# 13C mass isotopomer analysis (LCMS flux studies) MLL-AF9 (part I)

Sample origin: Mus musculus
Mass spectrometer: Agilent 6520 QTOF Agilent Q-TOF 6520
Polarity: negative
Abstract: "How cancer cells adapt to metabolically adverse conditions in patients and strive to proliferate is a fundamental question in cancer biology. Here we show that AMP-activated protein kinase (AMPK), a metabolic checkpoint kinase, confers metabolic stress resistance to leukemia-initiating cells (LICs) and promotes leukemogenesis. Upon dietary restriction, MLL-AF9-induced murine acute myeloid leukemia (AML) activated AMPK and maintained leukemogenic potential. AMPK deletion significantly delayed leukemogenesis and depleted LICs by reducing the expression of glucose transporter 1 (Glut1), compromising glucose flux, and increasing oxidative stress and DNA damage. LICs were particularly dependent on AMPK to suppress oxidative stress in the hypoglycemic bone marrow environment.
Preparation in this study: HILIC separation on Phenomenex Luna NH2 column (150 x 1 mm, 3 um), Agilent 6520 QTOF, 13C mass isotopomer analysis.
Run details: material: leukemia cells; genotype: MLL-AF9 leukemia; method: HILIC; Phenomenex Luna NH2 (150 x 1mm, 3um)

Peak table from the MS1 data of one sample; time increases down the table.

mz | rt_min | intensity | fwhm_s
463.330 | 3.26 | 1.3e3 | 13
480.177 | 3.26 | 1.3e3 | 19
749.397 | 3.26 | 1.2e3 | 8
691.452 | 3.27 | 5.2e3 | 17
467.319 | 3.27 | 4.9e3 | 12
351.220 | 3.27 | 4.9e3 | 14
474.386 | 3.27 | 2.5e3 | 29
320.241 | 3.27 | 1.4e3 | 14
826.566 | 3.27 | 1.4e3 | 54
674.497 | 3.27 | 1.3e3 | 31
121.029 | 3.29 | 3.0e3 | 20
386.272 | 3.29 | 2.3e3 | 13
271.153 | 3.29 | 1.3e3 | 10
541.336 | 3.29 | 1.2e3 | 12
279.159 | 3.31 | 4.1e3 | 14
661.398 | 3.31 | 3.3e3 | 13
792.557 | 3.31 | 3.0e3 | 27
791.543 | 3.31 | 2.8e3 | 31
710.508 | 3.31 | 1.8e3 | 17
665.438 | 3.31 | 1.4e3 | 17
783.534 | 3.32 | 1.6e3 | 29
722.504 | 3.32 | 1.4e3 | 19
724.484 | 3.32 | 1.3e3 | 25
345.258 | 3.32 | 1.3e3 | 12
352.223 | 3.32 | 1.3e3 | 9
403.310 | 3.34 | 2.4e3 | 24
388.829 | 3.34 | 1.6e3 | 19
775.532 | 3.34 | 1.5e3 | 32
390.825 | 3.34 | 1.5e3 | 70
337.233 | 3.34 | 1.5e3 | 12
814.528 | 3.34 | 1.3e3 | 24
239.127 | 3.36 | 3.7e3 | 13
799.543 | 3.36 | 2.5e3 | 18
845.630 | 3.37 | 2.3e3 | 27
490.318 | 3.39 | 2.0e3 | 14
794.542 | 3.39 | 1.9e3 | 24
134.047 | 3.41 | 2.9e3 | 24
793.526 | 3.41 | 2.2e3 | 16
365.249 | 3.41 | 1.9e3 | 41
761.532 | 3.41 | 1.4e3 | 29
